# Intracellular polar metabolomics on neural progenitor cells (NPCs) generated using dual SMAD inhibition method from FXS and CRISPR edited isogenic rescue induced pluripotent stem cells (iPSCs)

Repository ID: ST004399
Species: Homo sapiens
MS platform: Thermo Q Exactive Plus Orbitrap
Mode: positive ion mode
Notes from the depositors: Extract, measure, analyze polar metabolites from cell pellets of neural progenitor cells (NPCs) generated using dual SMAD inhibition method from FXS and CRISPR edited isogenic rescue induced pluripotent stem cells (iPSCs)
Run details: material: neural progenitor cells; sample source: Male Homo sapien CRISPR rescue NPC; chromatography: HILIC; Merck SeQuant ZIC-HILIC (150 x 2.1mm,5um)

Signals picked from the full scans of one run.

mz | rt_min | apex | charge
261.030 | 6.02 | 1.1e5 | -
87.056 | 6.02 | 8.4e4 | -
260.053 | 6.02 | 7.9e4 | -
209.149 | 6.02 | 6.4e4 | -
106.100 | 6.02 | 6.2e4 | -
204.087 | 6.04 | 3.7e5 | -
138.055 | 6.04 | 3.5e5 | -
133.097 | 6.04 | 2.2e5 | -
223.074 | 6.04 | 1.3e5 | -
168.149 | 6.04 | 9.7e4 | -
108.068 | 6.04 | 7.8e4 | -
150.112 | 6.04 | 7.3e4 | -
225.123 | 6.04 | 6.8e4 | -
183.149 | 6.04 | 5.7e4 | -
487.178 | 6.07 | 4.6e5 | 1
186.076 | 6.07 | 1.9e5 | -
222.097 | 6.07 | 1.2e5 | -
206.129 | 6.07 | 9.8e4 | -
158.040 | 6.07 | 5.6e4 | -
282.048 | 6.09 | 4.3e5 | -
98.072 | 6.09 | 3.7e5 | -
91.055 | 6.09 | 2.0e5 | -
155.081 | 6.09 | 2.0e5 | -
76.076 | 6.09 | 1.9e5 | -
159.076 | 6.09 | 1.4e5 | -
180.113 | 6.09 | 1.1e5 | -
192.024 | 6.09 | 1.1e5 | -
116.144 | 6.09 | 8.0e4 | -
264.191 | 6.09 | 6.6e4 | -
122.086 | 6.09 | 6.2e4 | -
132.121 | 6.12 | 2.2e5 | -
339.373 | 6.12 | 2.0e5 | -
98.097 | 6.12 | 2.0e5 | -
154.097 | 6.12 | 1.3e5 | -
279.159 | 6.12 | 1.1e5 | -
227.114 | 6.12 | 8.8e4 | -
132.066 | 6.12 | 8.6e4 | -
143.040 | 6.12 | 8.4e4 | -
169.076 | 6.12 | 7.9e4 | -
164.082 | 6.12 | 6.8e4 | -
409.183 | 6.14 | 1.2e5 | -
321.131 | 6.14 | 1.2e5 | -
119.086 | 6.14 | 9.5e4 | -
200.092 | 6.14 | 7.9e4 | -
124.039 | 6.14 | 7.3e4 | -
190.051 | 6.14 | 6.7e4 | -
122.077 | 6.14 | 6.7e4 | -
149.071 | 6.16 | 2.9e5 | -
123.092 | 6.16 | 2.0e5 | -
232.040 | 6.16 | 2.0e5 | -
193.118 | 6.16 | 1.7e5 | -
172.097 | 6.16 | 9.8e4 | -
163.108 | 6.16 | 9.2e4 | -
169.072 | 6.16 | 8.9e4 | -
251.069 | 6.16 | 6.8e4 | -
270.217 | 6.16 | 6.6e4 | -
136.076 | 6.16 | 6.4e4 | -
89.071 | 6.16 | 6.1e4 | -
182.081 | 6.16 | 6.1e4 | -
170.065 | 6.16 | 5.9e4 | -
107.061 | 6.19 | 4.1e5 | -
157.061 | 6.19 | 2.8e5 | -
195.122 | 6.19 | 2.6e5 | -
300.201 | 6.19 | 1.4e5 | -
146.027 | 6.19 | 1.2e5 | -
222.123 | 6.19 | 1.0e5 | -
215.102 | 6.19 | 9.2e4 | -
71.061 | 6.19 | 8.8e4 | -
220.133 | 6.19 | 8.2e4 | -
147.055 | 6.19 | 8.1e4 | -
230.102 | 6.19 | 6.9e4 | -
236.139 | 6.19 | 6.8e4 | -
200.139 | 6.19 | 6.6e4 | -
117.139 | 6.19 | 6.2e4 | -
155.137 | 6.19 | 5.7e4 | -
139.098 | 6.19 | 4.5e4 | -
202.107 | 6.21 | 3.5e5 | -
117.102 | 6.21 | 2.8e5 | -
169.097 | 6.21 | 2.5e5 | -
118.082 | 6.21 | 1.8e5 | -
126.074 | 6.21 | 1.8e5 | -
148.116 | 6.21 | 1.5e5 | -
222.112 | 6.21 | 1.4e5 | -
179.081 | 6.21 | 1.0e5 | -
310.114 | 6.21 | 7.6e4 | -
125.038 | 6.21 | 7.2e4 | -
205.118 | 6.21 | 6.3e4 | -
195.106 | 6.24 | 2.0e5 | -
212.118 | 6.24 | 1.4e5 | -
151.097 | 6.24 | 1.3e5 | -
180.138 | 6.24 | 1.3e5 | -
302.123 | 6.24 | 9.7e4 | -
175.108 | 6.24 | 7.6e4 | -
111.044 | 6.24 | 5.5e4 | -
112.087 | 6.26 | 5.3e5 | -
195.113 | 6.26 | 4.8e5 | -
150.077 | 6.26 | 4.6e5 | -
247.166 | 6.26 | 4.0e5 | -
193.097 | 6.26 | 2.0e5 | -
141.066 | 6.26 | 1.9e5 | -
159.149 | 6.26 | 1.8e5 | -
160.133 | 6.26 | 1.6e5 | -
197.092 | 6.26 | 7.4e4 | -
257.113 | 6.26 | 7.1e4 | -
196.108 | 6.26 | 7.0e4 | -
127.039 | 6.26 | 6.9e4 | -
383.217 | 6.26 | 5.9e4 | -
200.237 | 6.26 | 5.8e4 | -
187.108 | 6.28 | 5.8e5 | 1
109.076 | 6.28 | 4.1e5 | -
134.081 | 6.28 | 1.4e5 | -
158.027 | 6.28 | 8.9e4 | -
190.012 | 6.28 | 8.0e4 | -
169.133 | 6.28 | 7.9e4 | -
210.133 | 6.28 | 7.5e4 | -
206.102 | 6.28 | 6.4e4 | -
163.112 | 6.28 | 6.2e4 | -
194.048 | 6.31 | 5.5e5 | -
174.038 | 6.31 | 2.7e5 | -
128.954 | 6.31 | 2.1e5 | -
190.144 | 6.31 | 1.1e5 | -
253.147 | 6.31 | 5.6e4 | -
147.076 | 6.33 | 1.3e5 | -
248.169 | 6.33 | 6.8e4 | -
217.104 | 6.33 | 6.8e4 | -
224.139 | 6.33 | 5.9e4 | -
101.060 | 6.33 | 5.9e4 | -
105.106 | 6.33 | 4.8e4 | -
165.113 | 6.36 | 1.6e5 | -
156.065 | 6.36 | 8.3e4 | -
160.181 | 6.36 | 7.4e4 | -
183.149 | 6.36 | 6.4e4 | -
108.045 | 6.38 | 6.9e4 | -
236.073 | 6.38 | 6.6e4 | -
142.123 | 6.38 | 5.5e4 | -
244.079 | 6.40 | 4.7e5 | -
152.070 | 6.40 | 1.5e5 | -
284.196 | 6.40 | 1.1e5 | -
238.086 | 6.40 | 1.1e5 | -
183.079 | 6.40 | 8.4e4 | -
178.072 | 6.40 | 7.8e4 | -
239.248 | 6.40 | 7.4e4 | -
453.209 | 6.40 | 7.2e4 | -
179.154 | 6.40 | 5.7e4 | -
200.058 | 6.40 | 5.5e4 | -
170.092 | 6.43 | 2.9e5 | -
188.054 | 6.43 | 2.8e5 | -
198.123 | 6.43 | 1.7e5 | -
257.074 | 6.43 | 1.2e5 | -
261.130 | 6.43 | 1.0e5 | -
251.097 | 6.43 | 6.7e4 | -
162.050 | 6.45 | 2.7e5 | -
143.118 | 6.45 | 1.7e5 | -
257.124 | 6.45 | 1.2e5 | -
212.212 | 6.45 | 9.3e4 | -
197.092 | 6.45 | 6.7e4 | -
160.062 | 6.45 | 6.1e4 | -
514.249 | 6.48 | 1.6e5 | -
196.064 | 6.48 | 1.2e5 | -
220.040 | 6.48 | 9.6e4 | -
218.113 | 6.48 | 8.0e4 | -
365.207 | 6.48 | 6.4e4 | -
113.071 | 6.50 | 3.7e5 | -
118.082 | 6.50 | 2.4e5 | -
118.090 | 6.50 | 2.3e5 | -
226.107 | 6.50 | 1.5e5 | -
119.083 | 6.50 | 1.4e5 | -
214.099 | 6.50 | 1.2e5 | -
278.123 | 6.50 | 8.6e4 | -
234.133 | 6.50 | 6.9e4 | -
217.118 | 6.52 | 3.0e5 | -
183.113 | 6.52 | 2.4e5 | -
121.076 | 6.52 | 1.5e5 | -
175.144 | 6.52 | 1.4e5 | -
407.159 | 6.52 | 8.5e4 | -
116.126 | 6.52 | 8.2e4 | -
106.100 | 6.52 | 7.8e4 | -
429.245 | 6.52 | 7.4e4 | -
155.137 | 6.52 | 6.7e4 | -
284.098 | 6.55 | 6.5e5 | 1
250.093 | 6.55 | 5.1e5 | -
128.118 | 6.55 | 3.5e5 | -
96.081 | 6.55 | 3.0e5 | -
99.092 | 6.55 | 2.4e5 | -
156.113 | 6.55 | 1.6e5 | -
163.086 | 6.55 | 1.4e5 | -
428.275 | 6.55 | 1.2e5 | -
135.092 | 6.55 | 1.1e5 | -
167.093 | 6.55 | 1.1e5 | -
215.139 | 6.55 | 1.0e5 | -
175.086 | 6.55 | 8.9e4 | -
112.095 | 6.55 | 8.5e4 | -
117.139 | 6.55 | 7.6e4 | -
96.064 | 6.55 | 6.6e4 | -
248.233 | 6.55 | 6.1e4 | -
106.053 | 6.55 | 5.5e4 | -
158.129 | 6.57 | 3.4e5 | -
197.128 | 6.57 | 3.4e5 | -
139.087 | 6.57 | 3.3e5 | -
151.086 | 6.57 | 2.9e5 | -
